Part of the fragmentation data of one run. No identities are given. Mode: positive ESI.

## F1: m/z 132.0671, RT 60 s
MINOR: 65.0244, 64.9268, 76.0122, 61.0053, 74.9424, 78.0329. MAJOR: 51.0223, 63.0221, 50.0150, 62.0159, 74.0128, 77.0363, 52.0311, 52.0206.

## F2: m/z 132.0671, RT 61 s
MINOR: 78.0432, 76.0160, 64.0252, 74.0137, 75.0179, 89.0341. MAJOR: 51.0220, 50.0145, 52.0287, 63.0225, 77.0381.

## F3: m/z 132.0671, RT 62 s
MINOR: 67.0277, 61.0065, 77.0358, 78.0389, 53.0374, 64.9287, 117.0518, 56.9662. MAJOR: 51.0221, 50.0153, 63.0215, 62.0128, 52.0274, 53.0151.

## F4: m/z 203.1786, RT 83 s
MINOR: 92.0167, 80.0260, 103.0108, 53.0168, 117.0185, 116.0136. MAJOR: 77.0066, 79.0212, 65.0123, 51.0014, 115.0074, 91.0146, 66.0133, 56.0330, 67.0257, 55.0315, 78.0106.

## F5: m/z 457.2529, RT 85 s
MINOR: 297.0027, 181.0169. MAJOR: 104.9892, 71.0191, 235.9838, 157.0354, 77.0032, 105.9815, 153.0061, 62.0364, 118.0307, 56.9416, 54.9945, 187.0244, 55.0304, 120.0446, 206.9938, 130.0077, 91.0178, 165.0040, 79.0209, 176.0308, 186.0176, 280.7921, 110.0435, 105.0280.

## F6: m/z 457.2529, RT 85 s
MINOR: 119.0361, 221.0000, 81.0406. MAJOR: 147.0309, 79.0198, 54.9955, 145.0396, 105.0256, 69.0388, 67.0260, 131.0072, 156.9937, 132.0305, 55.0295, 132.0115, 230.9846, 57.0101, 194.9773, 148.0315, 133.0266, 160.9894, 360.8272, 316.8714, 126.9317.

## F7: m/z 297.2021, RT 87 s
MINOR: 179.0446. MAJOR: 83.0075, 117.0158, 128.0030, 83.0182, 52.9797, 151.9862, 95.0074, 127.0078, 197.0005, 153.0058, 60.9333.

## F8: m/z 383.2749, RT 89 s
MINOR: 160.0935. MAJOR: 241.0981, 91.0519, 82.0730, 83.0483, 82.9556, 129.0616, 121.0321, 105.0643, 194.0941, 127.0034, 79.0536, 195.0812, 159.0489, 88.0806, 82.9645, 104.0529.

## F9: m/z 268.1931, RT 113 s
MAJOR: 167.0026, 168.0103, 77.0070, 91.0178, 118.0166, 66.0187, 165.9937, 182.0226, 117.0068, 138.9960, 115.0060, 139.9916, 128.0065, 54.0122, 129.0137, 92.0238, 65.0124, 80.0147, 127.0020, 107.0138, 155.0055, 78.0122, 141.0066, 180.9979, 153.9963, 51.0016, 183.0149, 112.9944.

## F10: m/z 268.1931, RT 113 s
MAJOR: 167.0715, 168.0776, 118.0634, 66.0454, 77.0383, 79.0509, 154.0622, 91.0516, 92.0621, 119.0687, 78.0378, 117.0559, 93.0570, 139.0522, 128.0591, 166.0611, 195.0916, 107.0628, 65.0385, 143.0681, 141.0674, 129.0704, 169.0884, 104.0461, 128.8802, 80.0491, 130.0619, 81.0507.

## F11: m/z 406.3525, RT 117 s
MINOR: 84.0676, 102.0785, 94.9663, 72.0750, 361.3664, 400.6867, 55.0443, 159.0806, 72.0357, 145.0756, 71.0611, 132.0850, 71.0768. MAJOR: 70.0569, 57.0634, 68.0415, 88.0636, 58.0570.

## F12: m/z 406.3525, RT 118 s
MINOR: 128.0445, 251.0842, 85.0894, 55.0476, 58.0649, 74.0515, 253.2536, 59.0610, 68.0418, 100.0627, 86.0823, 58.0225, 102.0800, 345.1276, 235.0897. MAJOR: 70.0578, 57.0635, 56.0435, 263.0832, 71.0778, 88.0621, 69.0598, 71.0650.

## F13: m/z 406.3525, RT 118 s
MINOR: 102.0809, 71.0594, 100.0598, 204.0610, 69.0601, 74.0506, 60.0367, 263.0754, 56.0395, 222.0836, 73.0220, 356.7630, 88.0618, 247.0810, 178.0529, 55.0469, 234.0789. MAJOR: 70.0573, 57.0642, 68.0405.

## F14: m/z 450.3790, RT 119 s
MINOR: 55.0471, 114.0728, 58.0667, 84.0720, 67.0478, 92.0374, 72.0688, 171.1855, 69.0234, 131.0735, 87.0595, 59.0596, 120.0771, 262.0560, 146.1037, 211.0978, 71.0778, 134.0911, 270.0974. MAJOR: 70.0561, 57.0635, 88.0643, 58.0592.

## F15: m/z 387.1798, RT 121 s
MINOR: 106.0608, 91.0437, 51.0184, 70.0564, 104.0459, 85.0204, 69.0245, 78.0322, 129.0520, 53.0324. MAJOR: 105.0583, 77.0305, 79.0455, 103.0424.

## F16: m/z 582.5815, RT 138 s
MINOR: 73.0202, 85.0905, 58.0658, 67.0454, 106.0701, 72.0808, 96.0739, 174.1091, 84.0788, 204.0374, 62.0558, 97.0906, 311.2643, 125.0811, 79.0451, 312.2639, 180.1598, 489.9576, 119.0681, 68.0496. MAJOR: 57.0635, 71.0774, 88.0654, 70.0566, 69.0616, 55.0471, 102.0802, 95.0737.

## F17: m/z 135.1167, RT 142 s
MINOR: 65.0127, 74.9890. MAJOR: 51.0019, 77.0068, 49.9947, 61.9875, 53.0153.

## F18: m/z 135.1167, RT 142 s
MINOR: 61.9912, 52.0092. MAJOR: 51.0020, 65.0101, 77.0038, 66.0171.

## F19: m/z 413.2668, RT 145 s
MAJOR: 147.0915, 181.0720, 264.1474, 182.0803, 224.1191, 154.0635, 312.1464, 251.1242, 167.0708, 91.0535, 168.0751, 119.0849, 234.0996, 236.1075, 166.0630, 327.1545, 129.0596, 148.0911, 222.1061, 219.0765, 250.1279, 120.0778, 296.1162, 248.1206, 311.1334, 70.0629, 128.0467, 119.0728.

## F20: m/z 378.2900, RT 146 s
MINOR: 92.0115, 57.0469, 81.0259, 165.9986, 115.0060, 117.0098, 120.0190, 65.0100, 118.0088, 66.0196, 141.0134, 108.0240, 94.0244, 106.0095, 160.0198, 121.0251, 130.0127. MAJOR: 167.0048, 184.0247, 168.0109, 107.0168, 93.0193, 55.0322, 119.0117, 195.0117, 183.0155, 169.0134, 185.0259.

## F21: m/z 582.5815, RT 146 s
MINOR: 106.0435, 311.1627, 81.0376, 102.0493, 73.0006, 100.0309, 177.0154, 67.0251, 93.0259, 273.0262, 109.0585, 96.0491, 450.0439, 107.0499, 316.1823, 83.0594, 143.1261. MAJOR: 57.0462, 88.0396, 70.0368, 71.0560, 55.0308, 85.0649, 58.0495, 69.0405, 95.0465.

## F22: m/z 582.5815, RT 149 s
MINOR: 73.0386, 81.0821, 85.1147, 55.0626, 311.3417, 106.1058, 58.0807, 95.0979, 87.0576, 121.1179, 89.0984, 56.0680, 93.0855, 312.3625, 235.1511, 149.9875, 109.1229. MAJOR: 57.0795, 70.0767, 88.0912, 71.0973, 69.0810, 102.1070.

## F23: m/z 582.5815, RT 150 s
MINOR: 67.0675, 73.0414, 81.0844, 83.1002, 106.1015, 59.0578, 62.0671, 298.3547, 163.1340, 86.0728, 123.1314, 312.3541, 72.1001, 184.1267, 311.3391, 215.1955, 128.1266, 156.1059. MAJOR: 57.0796, 88.0903, 70.0769, 71.0972, 55.0631, 102.1070, 95.1009, 85.1151, 69.0821, 89.0929.

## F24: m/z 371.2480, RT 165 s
MINOR: 182.0945, 158.0953, 341.1913, 325.1665, 323.1508, 326.1760, 166.0650. MAJOR: 339.1844, 340.1900, 157.0871, 184.1119.

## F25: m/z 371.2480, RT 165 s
MINOR: 325.1664, 182.0924, 158.0948, 184.1071, 341.1888, 355.2092, 143.0695, 184.1177, 168.0789, 326.1688, 313.1664. MAJOR: 339.1851, 340.1866, 157.0869.

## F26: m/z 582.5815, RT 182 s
MINOR: 69.0820, 106.1047, 83.0989, 199.1687, 311.3451, 73.0408, 95.1004, 85.1157, 58.0770, 89.0945, 87.0605, 97.1192, 206.1183, 67.0645, 410.9858, 183.1297, 93.0854, 402.0909, 471.3265, 487.9757, 74.0689. MAJOR: 57.0792, 71.0976, 88.0910, 70.0774, 55.0633, 81.0843, 102.1083.

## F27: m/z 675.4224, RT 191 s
MINOR: 412.0284, 134.0979. MAJOR: 174.1302, 303.1266, 91.0526, 101.0213, 233.1001, 105.0658, 177.0825, 55.0530, 183.0860, 227.1091, 269.1074, 340.1487, 81.0675, 443.2148, 119.0806, 132.0727, 198.1251, 99.0446.

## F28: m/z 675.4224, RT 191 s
MINOR: 134.0944, 132.0762, 159.1116, 155.0855. MAJOR: 174.1240, 121.0600, 105.0691, 347.2455, 185.1526, 55.0532, 329.0784, 266.0784, 122.0648, 135.0973, 119.0497, 73.0633, 130.0730, 301.1626, 77.0404, 93.0727.

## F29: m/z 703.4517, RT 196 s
MINOR: 145.1035, 101.0540. MAJOR: 107.0809, 119.0885, 69.0324, 238.1466, 303.1308, 73.0281, 83.0475, 71.0465, 111.0420, 208.0857, 214.0660, 395.2549, 327.2683, 244.0895, 100.0329, 703.4506, 135.0891, 603.3542, 228.0735, 327.3826, 573.3895.

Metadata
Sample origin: Antarctic bacteria
Acquired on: Agilent QTOF
Study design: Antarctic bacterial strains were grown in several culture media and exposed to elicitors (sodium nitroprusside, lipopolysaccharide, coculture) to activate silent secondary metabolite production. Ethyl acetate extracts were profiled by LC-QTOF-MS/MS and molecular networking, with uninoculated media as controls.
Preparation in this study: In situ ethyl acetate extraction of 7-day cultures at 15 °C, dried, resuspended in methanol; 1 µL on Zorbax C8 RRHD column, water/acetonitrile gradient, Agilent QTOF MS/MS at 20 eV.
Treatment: sodium nitroprusside (SNP)
Data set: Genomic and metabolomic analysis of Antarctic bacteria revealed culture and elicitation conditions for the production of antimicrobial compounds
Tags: Metabolome, Antarctic, Bacteria
